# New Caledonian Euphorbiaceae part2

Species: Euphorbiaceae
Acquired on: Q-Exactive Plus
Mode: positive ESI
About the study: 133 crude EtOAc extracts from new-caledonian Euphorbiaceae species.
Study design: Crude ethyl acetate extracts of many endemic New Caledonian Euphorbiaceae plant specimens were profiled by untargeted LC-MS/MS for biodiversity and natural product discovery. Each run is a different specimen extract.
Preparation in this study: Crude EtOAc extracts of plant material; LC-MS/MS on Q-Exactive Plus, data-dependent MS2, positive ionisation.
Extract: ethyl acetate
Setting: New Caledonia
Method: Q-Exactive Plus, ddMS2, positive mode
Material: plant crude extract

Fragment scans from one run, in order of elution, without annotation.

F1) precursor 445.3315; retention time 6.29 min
81.070:515 85.065:653 95.086:738 107.086:957 109.101:999 119.085:331 121.101:891 123.117:435 133.101:383 135.117:424 147.117:330 149.132:582 153.091:374 159.117:373 161.132:359 163.148:514 173.132:414 175.148:781 187.148:466 189.163:590 201.164:506 243.210:318

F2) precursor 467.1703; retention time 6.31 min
233.080:26 234.088:69 420.119:23 421.128:540 422.131:73 435.144:52 449.160:22 467.170:999

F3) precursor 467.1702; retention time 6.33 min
114.091:21 233.081:20 234.088:91 235.093:22 263.094:31 420.117:22 421.128:620 422.131:250 423.136:21 435.143:64 436.147:21 445.152:28 467.170:999

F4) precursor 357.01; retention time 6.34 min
115.964:13 312.993:8 313.992:48 320.044:10 322.041:13 340.993:16 341.987:102 357.010:999

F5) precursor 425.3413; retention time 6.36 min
69.071:253 81.070:472 93.070:250 95.086:797 105.070:999 107.086:377 109.101:574 119.086:731 121.101:579 123.117:225 133.101:364 135.117:472 137.132:187 147.117:317 149.133:305 159.117:196 163.148:186 175.148:803 177.164:287 187.148:194 189.164:675 191.179:473

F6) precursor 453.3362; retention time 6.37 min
81.070:334 93.070:268 95.086:578 105.070:535 107.086:443 109.101:260 119.086:739 121.101:482 133.101:451 135.117:348 138.029:380 147.117:350 159.117:280 161.132:261 173.133:328 175.148:999 177.164:253 189.164:950 201.164:335 213.164:430 435.325:355 453.340:681

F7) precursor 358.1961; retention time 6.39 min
139.021:78 153.037:36 179.052:124 194.076:47 195.084:144 343.172:999 344.175:86 358.196:714

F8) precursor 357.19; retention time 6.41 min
139.021:108 153.037:62 161.096:36 162.104:36 179.052:110 193.068:37 194.076:38 195.084:231 343.172:999

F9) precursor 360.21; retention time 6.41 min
57.071:76 69.034:62 87.027:67 91.055:36 133.101:89 139.021:776 140.025:87 153.037:259 154.040:39 161.096:102 162.104:122 167.089:42 179.052:46 180.056:52 193.068:90 195.084:999 196.087:229 197.079:40 344.176:561 345.171:285

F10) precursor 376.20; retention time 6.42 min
57.071:266 127.022:31 155.016:92 211.079:347 212.082:86 302.133:48 319.136:167 320.140:73 343.172:172 344.176:58 358.196:999 359.199:541 360.195:63 376.202:680

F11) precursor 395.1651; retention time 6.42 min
57.071:42 98.097:999 182.154:147 311.117:504 395.166:291

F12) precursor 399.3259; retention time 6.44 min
57.071:109 63.984:245 69.070:140 81.070:693 83.086:107 95.086:944 107.086:147 109.101:459 121.101:161 123.117:474 133.102:111 135.117:235 137.133:999 147.117:137 149.133:167 159.117:122 161.132:148 173.132:148 175.148:178 203.180:183 219.138:105 296.295:138

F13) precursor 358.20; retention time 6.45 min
139.021:91 153.037:41 179.052:102 194.076:42 195.084:177 343.172:999 344.176:91 358.196:724

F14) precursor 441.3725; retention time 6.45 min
64.047:313 69.070:280 81.070:430 93.070:333 95.086:892 97.102:183 107.086:518 109.101:999 119.086:252 121.101:661 123.117:500 133.101:319 135.117:405 137.133:285 147.117:247 149.133:306 159.117:191 161.132:352 163.148:236 175.148:255 189.164:243 203.179:239

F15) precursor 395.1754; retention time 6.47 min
63.954:71 81.070:34 98.097:999 182.154:179 311.117:552 312.119:35 395.173:47

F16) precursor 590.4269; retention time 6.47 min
57.071:248 71.086:564 85.102:311 87.044:111 89.060:999 93.070:33 107.086:37 121.065:364 133.086:340 135.080:47 147.080:120 163.111:61 165.090:132 172.217:30 247.205:346 291.230:145

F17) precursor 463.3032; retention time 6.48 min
57.070:9 64.078:109 64.082:23 89.060:35 90.120:8 96.922:8 111.042:17 119.924:8 127.037:21 199.094:17 289.350:9 337.162:37 417.143:9 463.303:999

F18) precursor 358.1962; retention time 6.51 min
60.045:43 64.020:59 64.024:114 95.086:61 139.021:58 179.052:113 194.076:47 195.083:143 343.172:999 344.174:84 358.196:736

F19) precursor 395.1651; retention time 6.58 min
57.070:32 98.097:999 182.154:171 311.117:504 395.165:779

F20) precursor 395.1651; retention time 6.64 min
57.070:47 98.097:999 182.154:154 311.117:548 312.121:39 395.165:265

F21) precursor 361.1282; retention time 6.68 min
69.034:928 95.013:573 95.049:399 105.070:450 107.086:386 109.065:409 113.024:999 137.060:840 143.085:397 149.096:401 157.101:886 169.101:406 173.096:383 185.096:714 195.117:432 201.091:569 223.111:526 241.122:950 251.107:504 269.117:433 315.123:735 343.117:705

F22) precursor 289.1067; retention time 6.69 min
69.070:67 95.049:73 97.065:91 109.065:156 119.049:123 125.060:62 137.060:124 147.044:999 155.086:56 165.054:664 169.101:113 173.096:82 183.080:101 185.096:57 187.112:69 197.096:284 199.112:55 201.091:135 215.106:140 225.091:217 229.086:127 243.101:150

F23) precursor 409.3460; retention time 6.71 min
81.070:396 95.086:429 107.086:323 109.101:213 121.101:288 133.101:201 135.117:319 147.117:425 149.132:847 163.148:999 175.148:222 177.164:208 187.148:215 189.164:282 203.179:317 215.179:361 229.195:276 241.195:321 243.210:215 255.210:604 269.226:379 409.346:492

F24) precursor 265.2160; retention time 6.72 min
55.055:145 57.071:96 67.055:562 69.070:329 79.055:225 81.070:587 83.086:150 91.054:101 93.070:999 95.086:564 105.070:96 107.086:770 109.101:295 121.101:566 123.117:116 131.086:171 135.080:406 135.117:244 145.101:97 149.096:368 149.132:109 205.195:361

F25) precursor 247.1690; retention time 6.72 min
55.055:107 81.070:105 93.070:157 95.086:233 105.070:131 107.086:276 109.101:77 119.086:325 121.101:152 131.085:192 133.101:524 135.117:74 145.101:331 147.117:160 149.096:96 159.117:363 161.132:102 163.075:73 173.132:186 177.091:356 201.164:999 229.194:134

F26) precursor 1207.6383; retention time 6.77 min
371.146:76 383.110:155 415.136:480 416.140:33 433.147:31 615.314:999 616.317:123

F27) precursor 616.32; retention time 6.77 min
57.071:75 95.086:54 371.147:217 372.148:96 383.110:448 384.113:147 415.136:999 416.140:386 417.140:43 433.148:113 434.149:41 616.318:447

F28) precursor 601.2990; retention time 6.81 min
89.060:410 105.070:65 133.088:71 328.043:61 336.009:75 341.091:66 385.163:485 386.165:74 447.162:80 516.265:77 517.264:121 525.283:122 534.280:69 535.277:118 557.307:400 569.272:106 578.311:102 601.300:999

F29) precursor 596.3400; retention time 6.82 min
57.071:53 147.081:44 255.053:36 303.087:36 480.217:288 481.220:109 482.210:55 494.232:61 495.241:441 496.246:400 497.245:167 498.248:39 511.272:781 512.276:470 513.268:313 514.261:36 514.286:38 529.283:999 530.286:539 531.293:634 532.302:255 533.296:147

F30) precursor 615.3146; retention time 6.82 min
89.060:48 371.146:157 383.110:479 415.137:999 415.192:37 433.145:106 466.993:34 615.315:849

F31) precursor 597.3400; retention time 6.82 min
481.218:125 482.213:228 496.242:214 497.239:455 498.245:179 512.275:404 513.268:887 514.276:153 515.287:68 529.281:38 530.287:410 531.280:999 532.295:270 533.295:475 534.295:59

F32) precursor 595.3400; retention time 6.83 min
57.071:82 95.086:48 147.081:75 480.217:223 494.231:53 495.240:322 496.248:200 497.251:46 511.272:835 512.275:102 513.283:78 529.283:999 530.286:123 531.298:411 571.324:58

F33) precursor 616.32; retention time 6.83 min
89.060:37 159.080:48 173.133:30 371.147:154 372.151:44 383.110:403 384.113:183 415.137:999 416.140:390 433.146:125 434.148:37 589.695:38 616.321:632

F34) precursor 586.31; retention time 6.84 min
341.136:83 385.127:999 386.130:366 586.308:330

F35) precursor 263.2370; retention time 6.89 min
57.071:186 67.055:721 69.071:227 79.055:154 81.070:990 83.086:175 91.055:119 93.070:236 95.086:999 97.102:143 107.086:219 109.102:550 119.086:147 121.101:242 123.117:270 133.101:233 135.117:174 147.117:161 161.133:149 163.149:130 245.227:211 263.237:229

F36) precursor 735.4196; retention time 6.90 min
181.071:39 253.079:46 441.236:130 457.231:999 458.235:90 471.207:31 499.242:38 513.256:42 514.267:51 679.357:82 735.419:412

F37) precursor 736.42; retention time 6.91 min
181.071:52 237.084:33 253.080:64 370.199:33 371.205:36 400.206:35 441.237:148 442.240:67 457.231:999 458.234:392 499.243:37 513.257:39 514.264:63 515.270:34 679.356:79 680.361:50 736.423:291

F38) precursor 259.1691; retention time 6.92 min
57.071:492 64.022:65 123.117:45 161.096:35 175.112:135 188.083:237 203.107:999 204.110:55 259.169:871

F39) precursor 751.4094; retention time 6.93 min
64.061:297 122.058:100 167.056:141 181.071:127 223.070:113 239.064:213 253.080:110 399.189:206 415.185:88 441.234:312 457.233:999 458.203:128 485.227:148 500.248:294 633.316:99 634.322:120 661.347:108 675.360:342 676.367:207 703.394:442 704.394:90 718.415:161

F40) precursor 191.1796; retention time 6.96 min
55.055:54 57.071:27 67.055:31 69.071:242 79.055:38 81.071:102 83.086:131 93.070:205 95.086:630 96.089:33 97.102:95 107.086:372 109.102:342 111.117:27 121.101:720 122.105:34 123.117:61 133.101:26 135.117:575 136.120:31 149.133:151 191.180:999

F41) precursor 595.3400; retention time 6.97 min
64.020:58 64.024:120 245.048:83 261.078:96 262.086:233 263.092:85 280.097:204 281.106:86 294.076:483 449.234:284 450.243:213 451.252:230 463.253:108 465.267:679 466.270:101 467.283:999 468.286:161 491.258:222 511.274:189 513.292:94 529.282:76 531.299:332

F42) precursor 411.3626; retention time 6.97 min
81.070:390 93.070:221 95.086:881 107.086:599 109.101:481 119.086:236 121.101:568 123.117:200 133.101:205 135.117:369 147.117:216 149.132:580 161.132:285 163.148:999 175.148:273 177.164:385 187.148:186 189.164:474 191.179:183 203.179:407 231.210:135 411.363:174

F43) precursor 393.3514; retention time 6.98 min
81.070:513 95.086:999 107.086:424 109.101:566 119.086:402 121.101:369 123.117:373 133.101:260 135.117:248 137.133:323 145.101:341 149.132:436 159.117:751 163.148:412 177.164:276 187.148:498 189.164:300 201.164:271 203.179:262 215.179:262 255.211:266 393.351:542

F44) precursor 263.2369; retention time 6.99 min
57.071:154 63.986:135 67.055:669 69.070:215 79.055:146 81.070:999 83.086:193 93.070:253 95.086:951 97.102:112 107.086:175 109.101:541 119.086:141 121.101:224 123.117:251 133.101:222 135.117:147 147.117:161 149.132:110 161.132:146 245.226:179 263.237:194

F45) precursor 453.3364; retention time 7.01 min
63.934:666 81.070:546 93.070:457 95.086:959 107.086:891 109.102:886 119.086:893 121.101:999 133.101:644 135.117:419 145.101:568 147.117:428 149.132:536 159.117:415 173.133:410 175.148:817 177.164:610 187.148:637 189.163:401 201.164:863 311.236:536 407.331:491

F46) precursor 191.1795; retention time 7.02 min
55.055:75 57.071:39 67.055:43 69.071:255 79.055:58 81.070:136 83.086:147 93.070:228 95.086:708 96.089:35 97.102:108 107.086:452 109.102:390 121.102:803 122.105:41 123.117:60 135.117:717 136.120:36 149.133:187 191.180:999

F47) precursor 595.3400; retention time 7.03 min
89.060:70 245.047:99 245.084:89 261.079:128 262.086:273 263.094:98 280.097:170 281.104:181 294.076:454 432.197:165 434.211:73 447.217:142 449.235:690 450.240:194 451.251:294 452.255:74 463.250:112 465.267:384 466.268:74 467.282:999 468.286:106 511.270:70

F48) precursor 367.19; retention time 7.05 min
116.972:715 116.985:276 131.000:275 140.000:160 143.000:148 145.016:326 155.037:122 157.016:214 158.995:523 167.037:134 170.995:293 173.011:897 174.990:956 177.006:591 181.052:266 185.011:275 187.026:248 189.006:999 191.021:185 199.026:177 203.021:260 303.146:176

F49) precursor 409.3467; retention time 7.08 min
81.070:409 95.086:488 107.086:376 109.102:291 119.086:228 121.101:337 133.101:194 135.117:295 147.117:382 149.132:896 163.148:999 177.164:196 189.164:244 203.179:302 215.179:330 229.194:264 241.195:343 243.210:200 255.210:435 269.227:369 285.221:210 409.346:451

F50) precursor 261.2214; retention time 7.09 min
81.071:149 83.086:254 93.070:198 95.086:364 107.086:612 109.102:536 119.086:229 121.101:527 123.117:172 133.101:270 135.117:604 147.117:266 149.133:137 159.117:218 161.132:149 173.132:448 187.148:327 192.962:204 215.180:248 243.211:999 244.214:80 261.221:259

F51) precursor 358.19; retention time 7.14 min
57.071:68 69.034:92 87.027:90 105.070:34 119.086:34 133.101:150 139.021:543 140.024:60 153.037:356 154.040:46 161.096:180 162.104:222 163.111:62 167.053:36 167.089:55 193.068:157 194.072:32 195.084:999 196.087:216

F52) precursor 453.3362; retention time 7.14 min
81.070:375 93.070:310 95.086:785 107.086:741 109.102:999 119.086:469 121.102:839 133.102:493 135.117:400 145.102:335 149.133:755 161.132:428 173.132:331 175.148:848 177.164:587 187.148:312 189.164:467 201.163:442 213.163:518 239.179:353 285.185:318 435.325:364

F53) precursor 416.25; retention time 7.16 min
165.055:999 166.058:134 189.164:64 191.179:127

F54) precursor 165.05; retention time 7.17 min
72.938:111 84.946:42 90.948:40 102.957:46 113.964:336 115.964:999 116.972:291 131.974:76 133.975:129 142.966:33 163.039:290

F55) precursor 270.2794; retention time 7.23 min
57.071:745 71.086:947 81.070:30 95.086:30 135.117:31 158.154:999 159.158:38 270.279:859

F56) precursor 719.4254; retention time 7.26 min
94.027:16 163.049:11 301.178:10 370.199:82 441.236:194 442.242:16 719.425:999

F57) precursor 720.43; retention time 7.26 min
63.951:50 94.027:28 163.048:26 301.179:13 370.199:137 371.203:40 441.236:295 442.240:119 720.428:999

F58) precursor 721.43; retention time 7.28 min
94.027:35 163.048:29 370.199:105 371.203:124 372.206:20 441.237:226 442.240:336 443.242:67 664.367:20 721.428:999

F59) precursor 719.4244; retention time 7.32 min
89.060:27 94.027:8 184.074:9 301.179:9 370.198:78 441.236:182 442.242:11 719.424:999

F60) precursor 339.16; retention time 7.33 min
132.996:145 144.996:121 156.996:110 159.011:216 167.016:125 169.032:225 171.011:210 172.991:249 173.027:132 174.990:139 176.985:558 183.047:105 185.027:182 187.006:372 189.006:189 190.009:115 191.001:999 201.022:186 203.001:138 205.017:224 213.023:112 227.037:182

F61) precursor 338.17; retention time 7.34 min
131.000:178 143.000:162 153.021:146 155.000:142 157.016:228 165.021:138 167.037:196 169.016:233 170.995:279 171.032:183 174.990:649 176.985:166 181.052:123 182.996:123 183.032:154 185.011:427 189.006:999 191.001:276 199.027:202 201.006:133 203.021:260 225.042:200

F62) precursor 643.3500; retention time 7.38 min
55.055:35 57.071:284 59.050:42 64.032:201 64.035:252 67.055:45 71.086:140 81.071:72 85.102:34 89.060:63 95.086:111 109.101:38 159.118:38 326.706:35 371.145:216 383.111:442 415.137:999 416.140:57 433.144:33 558.979:35 610.260:32 643.343:762

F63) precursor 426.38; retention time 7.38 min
69.071:233 81.071:487 93.071:233 95.086:999 107.086:519 109.102:731 119.086:300 121.102:526 123.118:379 133.102:231 135.118:449 137.133:234 147.118:365 149.133:503 161.133:358 163.149:343 175.149:227 177.165:205 189.165:212 191.181:389 203.181:270 217.196:312
